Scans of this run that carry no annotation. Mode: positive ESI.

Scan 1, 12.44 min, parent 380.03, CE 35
219.14(136)
309.97(220)
310.96(420)
311.96(1000)
313.07(132)

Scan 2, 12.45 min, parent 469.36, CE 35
219.13(367)
235.32(1000)
251.05(350)
306.13(157)
388.05(160)
421.86(162)
423.28(405)
425.12(217)
427.26(143)
427.98(189)
428.88(164)
450.06(529)
451.02(472)
452.15(290)

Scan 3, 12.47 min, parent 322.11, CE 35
158.00(63)
175.08(20)
176.07(131)
193.01(1000)
194.00(69)
233.13(49)
304.16(67)

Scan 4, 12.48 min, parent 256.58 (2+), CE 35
90.01(149)
176.06(71)
191.06(268)
198.09(348)
210.16(94)
212.06(116)
216.12(81)
238.49(767)
239.33(398)
247.68(1000)
248.58(95)
275.96(174)
322.02(473)
405.01(284)

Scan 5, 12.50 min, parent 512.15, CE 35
383.07(1000)
384.10(144)
494.14(25)

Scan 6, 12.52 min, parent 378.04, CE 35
307.97(47)
309.25(275)
309.97(1000)
310.96(133)

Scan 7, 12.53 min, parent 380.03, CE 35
219.11(88)
309.98(200)
311.02(397)
311.99(1000)
312.95(98)

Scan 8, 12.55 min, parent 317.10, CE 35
170.04(1000)

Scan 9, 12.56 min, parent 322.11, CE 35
157.98(51)
175.27(37)
176.05(113)
193.06(1000)
194.11(71)
233.13(40)
304.09(62)

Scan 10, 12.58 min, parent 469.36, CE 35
219.17(289)
235.19(1000)
251.15(228)
320.98(252)
322.00(746)
364.04(343)
377.08(276)
395.90(350)
398.01(193)
422.96(232)
449.42(232)
450.03(914)
451.05(482)
452.09(383)

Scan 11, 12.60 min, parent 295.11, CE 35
148.10(59)
249.07(1000)
250.04(168)

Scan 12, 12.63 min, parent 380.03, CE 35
219.19(142)
309.94(193)
310.95(435)
311.94(1000)
312.96(132)

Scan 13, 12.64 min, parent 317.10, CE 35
170.01(1000)

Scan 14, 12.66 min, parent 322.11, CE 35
157.98(56)
175.21(32)
176.09(127)
193.05(1000)
194.05(72)
233.06(55)
304.20(65)

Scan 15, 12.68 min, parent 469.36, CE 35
219.01(270)
235.30(425)
251.09(187)
319.01(198)
321.05(338)
322.10(250)
363.92(496)
376.94(205)
396.15(295)
422.09(179)
423.00(194)
450.01(1000)
451.02(503)
452.13(427)

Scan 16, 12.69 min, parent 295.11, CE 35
148.03(72)
249.09(1000)
250.05(160)

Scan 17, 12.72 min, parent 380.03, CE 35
219.10(86)
309.98(159)
310.97(384)
311.95(1000)
312.94(125)

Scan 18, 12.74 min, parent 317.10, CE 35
170.01(1000)

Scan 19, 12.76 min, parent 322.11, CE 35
157.97(58)
176.06(128)
193.05(1000)
194.10(72)
233.08(45)
304.19(63)

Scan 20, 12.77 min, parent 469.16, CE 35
219.24(362)
221.12(183)
235.17(182)
251.16(210)
319.00(143)
321.00(434)
322.01(508)
364.09(146)
377.00(190)
395.88(582)
449.29(169)
449.92(1000)
451.04(334)
452.08(256)

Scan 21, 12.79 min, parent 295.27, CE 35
147.98(132)
173.09(22)
249.06(1000)
250.04(157)

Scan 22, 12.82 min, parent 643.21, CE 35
193.10(76)
322.11(1000)

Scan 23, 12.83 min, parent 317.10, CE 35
170.01(1000)

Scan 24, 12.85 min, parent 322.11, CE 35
158.02(63)
175.11(31)
176.02(111)
193.07(1000)
194.06(77)
233.07(35)
304.05(57)

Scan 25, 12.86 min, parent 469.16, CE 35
219.03(203)
221.12(163)
251.19(114)
319.11(49)
321.07(171)
322.07(1000)
362.61(53)
386.06(56)
388.01(62)
395.97(232)
449.83(524)
450.93(194)
451.86(174)
453.23(60)

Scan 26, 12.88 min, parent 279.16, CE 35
86.00(53)
129.97(49)
132.11(720)
148.00(1000)
204.88(41)
237.07(27)

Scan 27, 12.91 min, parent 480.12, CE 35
261.01(29)
314.94(26)
332.96(1000)
333.98(40)
440.05(21)

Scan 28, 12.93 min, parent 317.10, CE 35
170.05(1000)

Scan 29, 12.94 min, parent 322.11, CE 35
158.15(53)
175.05(21)
176.01(102)
193.05(1000)
194.05(71)
233.12(50)
304.09(55)

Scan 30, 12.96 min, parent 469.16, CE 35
175.20(127)
221.18(709)
235.24(125)
319.02(110)
320.97(293)
322.05(245)
323.02(92)
362.96(90)
376.99(78)
395.96(459)
422.88(96)
449.85(1000)
451.01(238)
451.95(265)

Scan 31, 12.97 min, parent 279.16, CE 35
86.05(53)
88.08(23)
130.04(39)
132.08(791)
148.03(1000)
149.08(31)
204.89(91)
237.06(51)
239.09(22)

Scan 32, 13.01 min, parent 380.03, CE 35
219.12(29)
249.12(289)
309.99(135)
311.01(429)
311.98(1000)
312.99(105)

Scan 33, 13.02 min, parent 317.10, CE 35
170.05(1000)
197.09(25)
271.06(21)

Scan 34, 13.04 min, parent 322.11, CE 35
158.07(64)
175.05(22)
176.06(117)
193.06(1000)
194.07(70)
233.09(49)
304.10(56)

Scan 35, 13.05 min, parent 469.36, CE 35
175.08(206)
219.12(77)
221.08(825)
235.26(153)
320.01(157)
321.06(1000)
322.08(143)
423.95(245)
425.02(61)
426.02(59)
449.30(54)
450.04(119)
451.11(119)
452.08(94)

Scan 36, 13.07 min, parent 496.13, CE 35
157.96(21)
176.16(28)
193.08(209)
322.08(1000)
323.06(96)
347.03(20)
349.13(45)
367.02(745)
368.11(96)
407.03(23)

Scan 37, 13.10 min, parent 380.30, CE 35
132.14(24)
173.05(44)
249.00(1000)
250.07(49)
309.96(142)
311.00(477)
311.98(972)
312.99(124)

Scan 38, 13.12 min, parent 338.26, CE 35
131.27(26)
132.13(1000)
133.10(52)
151.10(26)
206.15(133)
207.12(760)
208.14(41)
264.01(25)
275.12(33)
297.10(51)
328.28(21)

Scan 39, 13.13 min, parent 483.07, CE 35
273.04(25)
334.92(1000)
335.98(50)
441.00(39)
441.93(103)

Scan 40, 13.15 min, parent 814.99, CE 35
242.13(89)
343.95(161)
345.95(161)
438.00(939)
439.00(157)
439.99(1000)
440.97(83)
441.90(193)
455.47(105)
457.50(126)
531.87(109)
534.05(147)
617.10(81)
619.28(61)

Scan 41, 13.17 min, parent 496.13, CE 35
175.94(27)
193.03(236)
194.10(20)
322.08(1000)
323.17(109)
349.07(22)
367.05(788)
368.20(103)
407.06(29)

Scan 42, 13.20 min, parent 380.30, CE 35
132.19(26)
173.04(44)
249.01(1000)
250.04(43)
309.90(78)
311.00(281)
311.97(668)
312.96(90)

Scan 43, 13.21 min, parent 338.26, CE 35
132.08(1000)
133.04(74)
151.02(24)
206.99(718)
207.94(38)
297.09(33)

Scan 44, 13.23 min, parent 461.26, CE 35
185.08(104)
203.07(51)
231.09(1000)
232.10(96)

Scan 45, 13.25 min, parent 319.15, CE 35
122.16(45)
132.07(1000)
171.11(78)
188.12(49)
196.99(85)
257.06(82)
300.99(72)

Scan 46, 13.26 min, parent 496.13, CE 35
158.07(26)
176.07(37)
193.08(239)
194.07(21)
322.11(1000)
323.18(107)
367.08(734)
368.16(92)
407.16(20)

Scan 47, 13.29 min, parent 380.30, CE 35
173.04(33)
249.09(662)
250.12(29)
309.91(133)
310.93(447)
311.93(1000)
313.02(161)
359.92(58)

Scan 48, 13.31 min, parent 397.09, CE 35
210.11(1000)
291.91(55)
336.00(52)
379.91(60)

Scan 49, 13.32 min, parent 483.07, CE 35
272.96(29)
335.00(1000)
335.98(55)
440.96(40)
441.93(99)
443.02(22)

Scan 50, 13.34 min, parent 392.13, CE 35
149.01(1000)
150.13(83)
167.00(250)
188.03(80)
204.85(141)
230.19(74)
260.49(214)
278.98(380)
284.85(83)
286.00(76)
328.94(81)
346.95(73)
373.13(104)
374.34(97)

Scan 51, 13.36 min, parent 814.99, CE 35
242.12(110)
343.87(179)
346.02(158)
437.98(1000)
439.02(215)
440.00(958)
441.07(130)
442.03(203)
455.33(94)
457.54(99)
531.89(149)
533.27(60)
534.03(115)
619.10(41)

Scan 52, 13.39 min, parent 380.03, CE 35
249.09(99)
309.88(139)
310.91(458)
311.92(1000)
313.01(132)
359.96(72)

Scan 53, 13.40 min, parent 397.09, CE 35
210.06(1000)
292.01(74)
336.03(58)
379.81(99)

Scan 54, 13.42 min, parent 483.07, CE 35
272.90(31)
335.00(1000)
335.94(57)
441.07(30)
442.02(70)

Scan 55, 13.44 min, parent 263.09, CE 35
87.97(40)
116.07(50)
134.05(1000)
135.11(50)
170.04(153)
187.91(604)
188.95(55)
190.02(42)
203.07(55)
244.96(144)

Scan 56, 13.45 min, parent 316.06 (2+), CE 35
241.92(1000)
242.57(38)
306.21(35)

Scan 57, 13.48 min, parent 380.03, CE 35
309.99(186)
311.02(433)
311.99(1000)
312.96(134)
343.13(26)
360.07(52)
361.02(55)

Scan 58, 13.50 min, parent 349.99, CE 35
215.95(22)
227.13(35)
259.88(272)
263.12(38)
287.18(183)
287.78(335)
288.92(747)
290.96(44)
305.82(1000)
306.92(53)

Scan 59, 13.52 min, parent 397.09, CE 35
210.08(1000)
292.02(51)
335.93(37)
379.94(54)

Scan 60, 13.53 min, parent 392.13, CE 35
148.99(1000)
150.11(108)
166.99(265)
188.04(172)
204.98(244)
230.15(179)
260.01(73)
260.66(173)
278.91(428)
284.99(80)
328.91(91)
346.98(79)
373.01(89)
374.86(62)

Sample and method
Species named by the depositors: Lotus japonicus
MS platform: LTQ-FT (Thermo Fisher Scientific)
This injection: ecotype: B-129; organism: Lotus japonicus; tissue: stem
Project: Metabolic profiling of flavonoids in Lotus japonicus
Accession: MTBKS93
